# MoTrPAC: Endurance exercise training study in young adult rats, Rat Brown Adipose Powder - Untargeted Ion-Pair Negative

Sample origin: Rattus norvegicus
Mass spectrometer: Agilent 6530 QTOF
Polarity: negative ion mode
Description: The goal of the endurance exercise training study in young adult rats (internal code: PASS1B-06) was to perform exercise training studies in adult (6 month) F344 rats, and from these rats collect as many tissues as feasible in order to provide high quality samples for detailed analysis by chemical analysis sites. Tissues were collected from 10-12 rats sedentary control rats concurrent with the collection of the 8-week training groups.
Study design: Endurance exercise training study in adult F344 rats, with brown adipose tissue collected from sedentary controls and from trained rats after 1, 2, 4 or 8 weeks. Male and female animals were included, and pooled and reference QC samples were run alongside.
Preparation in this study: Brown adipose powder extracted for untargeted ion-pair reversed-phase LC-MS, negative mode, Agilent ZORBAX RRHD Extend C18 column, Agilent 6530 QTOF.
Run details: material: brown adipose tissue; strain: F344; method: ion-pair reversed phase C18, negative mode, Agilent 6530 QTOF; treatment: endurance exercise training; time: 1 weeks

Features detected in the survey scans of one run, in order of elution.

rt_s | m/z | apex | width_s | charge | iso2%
750 | 1009.104 | 2.3e3 | 7 | 1 | -
750 | 405.229 | 2.3e3 | 6 | - | -
752 | 308.999 | 1.9e3 | 14 | - | -
753 | 545.024 | 2.2e3 | 22 | - | -
754 | 294.984 | 2.6e3 | 6 | - | -
755 | 531.016 | 2.0e3 | 11 | - | -
756 | 559.033 | 2.1e3 | 18 | - | -
756 | 419.027 | 1.9e3 | 19 | - | -
757 | 481.016 | 2.3e3 | 15 | - | -
757 | 477.032 | 2.0e3 | 18 | - | -
757 | 525.031 | 2.0e3 | 20 | - | -
758 | 514.285 | 2.4e3 | 6 | 1 | -
759 | 484.377 | 3.0e3 | 7 | - | -
760 | 527.033 | 2.1e3 | 16 | - | -
761 | 559.039 | 2.6e3 | 10 | - | -
761 | 645.026 | 2.3e3 | 9 | - | -
762 | 483.020 | 2.4e3 | 25 | - | -
763 | 567.018 | 2.1e3 | 9 | - | -
763 | 513.030 | 2.0e3 | 19 | - | -
763 | 549.025 | 2.0e3 | 8 | - | -
765 | 495.025 | 2.3e3 | 20 | - | -
766 | 677.026 | 1.9e3 | 18 | - | -
767 | 741.035 | 2.4e3 | 15 | - | -
767 | 645.034 | 2.3e3 | 5 | - | -
768 | 523.030 | 2.2e3 | 13 | - | -
769 | 583.026 | 2.7e3 | 18 | - | -
769 | 501.022 | 2.6e3 | 9 | - | -
770 | 864.180 | 5.0e3 | 6 | 1 | -
771 | 475.021 | 2.2e3 | 14 | - | -
771 | 433.017 | 2.0e3 | 6 | - | -
771 | 339.007 | 2.0e3 | 28 | - | -
772 | 483.026 | 2.4e3 | 11 | - | -
772 | 479.031 | 2.3e3 | 7 | - | -
772 | 425.339 | 2.2e3 | 6 | - | -
772 | 683.040 | 2.0e3 | 6 | - | -
773 | 663.022 | 3.4e3 | 16 | - | -
773 | 647.031 | 2.5e3 | 16 | - | -
773 | 471.019 | 2.1e3 | 21 | - | -
774 | 405.016 | 2.4e3 | 24 | - | -
774 | 400.246 | 2.3e3 | 4 | - | -
775 | 543.030 | 2.7e3 | 15 | - | -
775 | 511.029 | 2.6e3 | 22 | - | -
776 | 693.042 | 3.1e3 | 17 | - | -
776 | 695.028 | 3.1e3 | 9 | - | -
776 | 435.016 | 2.1e3 | 29 | - | -
777 | 713.040 | 2.5e3 | 19 | - | -
777 | 459.020 | 2.3e3 | 23 | - | -
778 | 719.040 | 2.5e3 | 18 | - | -
778 | 454.050 | 2.1e3 | 6 | - | -
779 | 481.016 | 3.1e3 | 22 | - | -
779 | 467.018 | 2.8e3 | 32 | - | -
779 | 751.049 | 2.4e3 | 18 | - | -
780 | 558.328 | 5.9e3 | 5 | 1 | -
780 | 428.277 | 4.0e3 | 7 | - | -
780 | 573.033 | 3.4e3 | 20 | - | -
780 | 455.015 | 3.2e3 | 48 | - | -
780 | 479.023 | 2.8e3 | 28 | - | -
780 | 391.003 | 2.5e3 | 23 | - | -
780 | 481.024 | 2.4e3 | 24 | - | -
780 | 417.007 | 2.2e3 | 17 | - | -
781 | 423.010 | 3.1e3 | 48 | - | -
781 | 765.043 | 2.7e3 | 14 | - | -
781 | 453.008 | 2.4e3 | 7 | - | -
781 | 938.140 | 2.3e3 | 7 | - | -
781 | 781.047 | 2.0e3 | 8 | - | -
782 | 569.031 | 4.0e3 | 16 | - | -
782 | 593.027 | 3.6e3 | 18 | - | -
782 | 553.027 | 3.3e3 | 22 | - | -
782 | 463.017 | 3.3e3 | 23 | - | -
782 | 525.025 | 3.1e3 | 30 | - | -
782 | 608.040 | 1.9e3 | 7 | - | -
783 | 513.014 | 3.7e3 | 49 | - | -
783 | 465.019 | 3.1e3 | 28 | - | -
783 | 497.023 | 3.0e3 | 19 | - | -
783 | 449.019 | 2.4e3 | 25 | - | -
783 | 427.014 | 1.9e3 | 20 | - | -
784 | 469.024 | 3.9e3 | 38 | - | -
784 | 421.011 | 2.4e3 | 39 | - | -
784 | 343.261 | 2.3e3 | 8 | - | -
784 | 405.011 | 2.2e3 | 19 | - | -
784 | 819.038 | 2.0e3 | 15 | - | -
785 | 651.033 | 3.7e3 | 7 | - | -
785 | 437.018 | 2.7e3 | 35 | - | -
786 | 143.108 | 5.4e3 | 4 | - | -
786 | 519.024 | 4.7e3 | 25 | - | -
786 | 483.013 | 4.0e3 | 22 | - | -
786 | 669.043 | 4.0e3 | 14 | - | -
786 | 511.022 | 3.5e3 | 26 | - | -
786 | 332.183 | 3.2e3 | 4 | - | -
786 | 401.338 | 2.8e3 | 8 | 1 | -
786 | 789.036 | 2.6e3 | 15 | - | -
786 | 461.020 | 2.5e3 | 42 | - | -
786 | 901.044 | 2.5e3 | 7 | - | -
786 | 459.013 | 2.2e3 | 23 | - | -
786 | 576.033 | 2.1e3 | 35 | - | -
786 | 674.039 | 2.0e3 | 16 | - | -
787 | 251.096 | 7.9e3 | 5 | - | -
787 | 385.272 | 5.8e3 | 6 | - | -
787 | 589.034 | 4.5e3 | 25 | - | -
787 | 545.018 | 4.0e3 | 9 | - | -
